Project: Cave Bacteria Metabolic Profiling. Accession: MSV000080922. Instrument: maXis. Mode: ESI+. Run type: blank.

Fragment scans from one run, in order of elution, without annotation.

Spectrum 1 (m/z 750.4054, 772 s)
709.3796 / 100, 711.3793 / 58, 710.3831 / 41, 712.3812 / 22, 713.3831 / 4

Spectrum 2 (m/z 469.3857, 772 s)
469.3865 / 100, 95.0499 / 12, 131.1700 / 11, 185.8883 / 10, 465.9342 / 10, 201.0239 / 9, 216.9941 / 8, 183.0724 / 8, 142.9992 / 7, 421.2574 / 7

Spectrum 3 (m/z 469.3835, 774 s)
469.3844 / 100, 341.1766 / 8, 156.0112 / 7, 467.4315 / 6, 189.0098 / 6, 191.0429 / 6, 300.1558 / 6, 467.2767 / 6, 301.1519 / 6, 57.9673 / 6

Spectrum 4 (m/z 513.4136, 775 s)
513.4126 / 100, 102.0922 / 19, 233.0815 / 19, 88.0727 / 14, 256.2679 / 13, 504.9656 / 12, 274.1755 / 12, 130.1566 / 11, 239.1105 / 11, 181.1385 / 11

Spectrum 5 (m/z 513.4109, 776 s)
513.4138 / 100, 257.2695 / 20, 256.2625 / 18, 343.2212 / 13, 283.2627 / 12, 101.0724 / 12, 97.1015 / 11, 240.0183 / 9, 228.2407 / 9, 301.1415 / 9

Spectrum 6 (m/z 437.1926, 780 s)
437.1935 / 100, 435.3213 / 24, 267.1067 / 23, 368.1947 / 17, 303.1146 / 16, 183.0290 / 15, 174.9948 / 14, 159.0774 / 13, 323.2539 / 13, 313.1645 / 13

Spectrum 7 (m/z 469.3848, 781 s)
469.3857 / 100, 171.0059 / 9, 361.1944 / 9, 239.0735 / 8, 311.1716 / 8, 185.0977 / 8, 315.1535 / 8, 185.0150 / 7, 229.0327 / 7, 300.1075 / 7

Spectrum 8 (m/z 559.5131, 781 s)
559.5130 / 100, 557.4384 / 49, 319.1678 / 13, 233.0741 / 11, 331.1967 / 11, 207.1441 / 11, 395.2184 / 11, 327.2307 / 10, 90.9745 / 10, 133.0823 / 10

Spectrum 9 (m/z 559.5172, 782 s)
559.5128 / 100, 557.4369 / 43, 327.2249 / 16, 395.2355 / 12, 557.5302 / 11, 123.1179 / 11, 477.3259 / 10, 167.0213 / 9, 169.0129 / 9, 109.1014 / 9

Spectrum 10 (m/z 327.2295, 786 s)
327.2280 / 100, 233.9008 / 19, 215.8894 / 18, 245.8806 / 16, 261.8942 / 15, 243.8817 / 15, 325.2120 / 15, 228.8931 / 12, 216.8887 / 12, 238.8789 / 11

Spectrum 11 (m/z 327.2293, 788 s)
327.2288 / 100, 215.8919 / 31, 116.9731 / 26, 325.2138 / 25, 243.8848 / 23, 233.8992 / 19, 261.8890 / 17, 115.9649 / 17, 220.8669 / 12, 240.8891 / 11

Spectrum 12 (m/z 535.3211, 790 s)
535.3212 / 100, 318.7920 / 28, 336.8023 / 26, 379.7805 / 20, 363.7861 / 15, 133.0847 / 14, 307.8062 / 13, 290.8044 / 13, 211.1457 / 13, 379.0487 / 13

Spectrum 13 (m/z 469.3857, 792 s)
469.3859 / 100, 466.5371 / 13, 467.5331 / 12, 311.1683 / 11, 123.1201 / 10, 337.1717 / 10, 172.9951 / 9, 235.1040 / 9, 155.1088 / 9, 145.0220 / 9

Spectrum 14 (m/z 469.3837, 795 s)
469.3847 / 100, 174.9982 / 8, 342.1195 / 8, 185.0248 / 8, 337.1530 / 8, 98.9752 / 7, 255.1351 / 7, 339.1574 / 7, 211.9899 / 7, 375.2655 / 7

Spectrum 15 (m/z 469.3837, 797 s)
469.3856 / 100, 199.0263 / 12, 203.0169 / 8, 298.0933 / 7, 217.0411 / 6, 272.1452 / 6, 112.9742 / 6, 272.1157 / 6, 341.2086 / 6, 140.0671 / 5

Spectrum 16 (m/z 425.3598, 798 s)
425.3612 / 100, 174.9883 / 24, 235.1042 / 17, 187.0013 / 17, 179.0394 / 16, 199.0290 / 14, 130.9995 / 13, 195.0661 / 12, 185.0109 / 11, 142.9938 / 11

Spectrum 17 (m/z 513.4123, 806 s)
513.4123 / 100, 283.2600 / 16, 343.1602 / 14, 343.2224 / 14, 327.2249 / 13, 256.2659 / 12, 88.0765 / 12, 159.0250 / 12, 211.0940 / 11, 107.0517 / 10

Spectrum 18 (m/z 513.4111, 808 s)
513.4128 / 100, 256.2621 / 18, 343.2220 / 18, 181.9448 / 13, 299.2015 / 13, 184.0853 / 13, 273.1826 / 12, 175.0300 / 11, 511.3929 / 11, 443.1444 / 11

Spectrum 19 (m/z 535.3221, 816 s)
535.3218 / 100, 381.8015 / 20, 471.7984 / 19, 318.7902 / 17, 336.8024 / 15, 363.7866 / 14, 274.8110 / 12, 329.1418 / 11, 147.0808 / 11, 156.0386 / 10

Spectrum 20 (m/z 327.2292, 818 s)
327.2281 / 100, 215.8882 / 19, 210.8866 / 17, 228.8983 / 15, 192.8722 / 12, 243.8880 / 11, 230.8649 / 10, 220.8687 / 10, 115.9664 / 9, 325.2106 / 9

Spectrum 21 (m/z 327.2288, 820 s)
327.2278 / 100, 233.9028 / 23, 215.8908 / 22, 217.8860 / 19, 210.8836 / 19, 243.8850 / 16, 230.8665 / 14, 115.9647 / 14, 194.8671 / 12, 204.8624 / 11

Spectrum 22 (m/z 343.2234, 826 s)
343.2230 / 100, 299.2006 / 24, 300.2112 / 16, 341.1736 / 14, 325.8111 / 13, 142.0620 / 12, 217.9088 / 11, 98.9575 / 11, 215.1797 / 11, 298.1861 / 10

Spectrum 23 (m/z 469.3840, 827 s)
469.3870 / 100, 466.5318 / 16, 249.1103 / 11, 254.9925 / 10, 339.2142 / 10, 467.5406 / 10, 467.3745 / 10, 199.0853 / 10, 102.0782 / 9, 164.1236 / 9

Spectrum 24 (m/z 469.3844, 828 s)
469.3837 / 100, 90.9803 / 10, 466.5350 / 10, 116.9832 / 9, 433.8546 / 8, 185.0137 / 8, 182.9676 / 8, 191.0017 / 8, 223.1094 / 8, 279.0935 / 8

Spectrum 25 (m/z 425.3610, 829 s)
425.3615 / 100, 199.0069 / 16, 187.0066 / 15, 185.0141 / 15, 141.0166 / 15, 266.1676 / 14, 126.9631 / 14, 121.9693 / 14, 140.9954 / 13, 146.0291 / 13

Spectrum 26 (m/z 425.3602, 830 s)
425.3575 / 100, 359.2020 / 20, 174.9906 / 18, 170.9924 / 16, 157.0183 / 14, 173.0135 / 12, 297.1330 / 10, 176.9884 / 10, 185.0100 / 9, 423.1971 / 9

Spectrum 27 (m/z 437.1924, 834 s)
437.1935 / 100, 268.1267 / 18, 155.0470 / 16, 302.1393 / 15, 435.3270 / 13, 149.0211 / 11, 221.0389 / 11, 181.0904 / 11, 235.0614 / 11, 261.1070 / 11

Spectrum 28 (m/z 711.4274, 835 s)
711.4290 / 100, 667.5744 / 19, 473.1485 / 19, 495.2619 / 18, 333.0079 / 18, 181.9481 / 16, 331.1497 / 16, 292.0869 / 16, 305.1630 / 15, 153.1223 / 15

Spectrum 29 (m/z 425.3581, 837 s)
425.3569 / 100, 205.0356 / 14, 162.9872 / 12, 239.1444 / 12, 98.9713 / 12, 189.0094 / 12, 171.0737 / 11, 157.1031 / 11, 227.0399 / 10, 175.1114 / 10
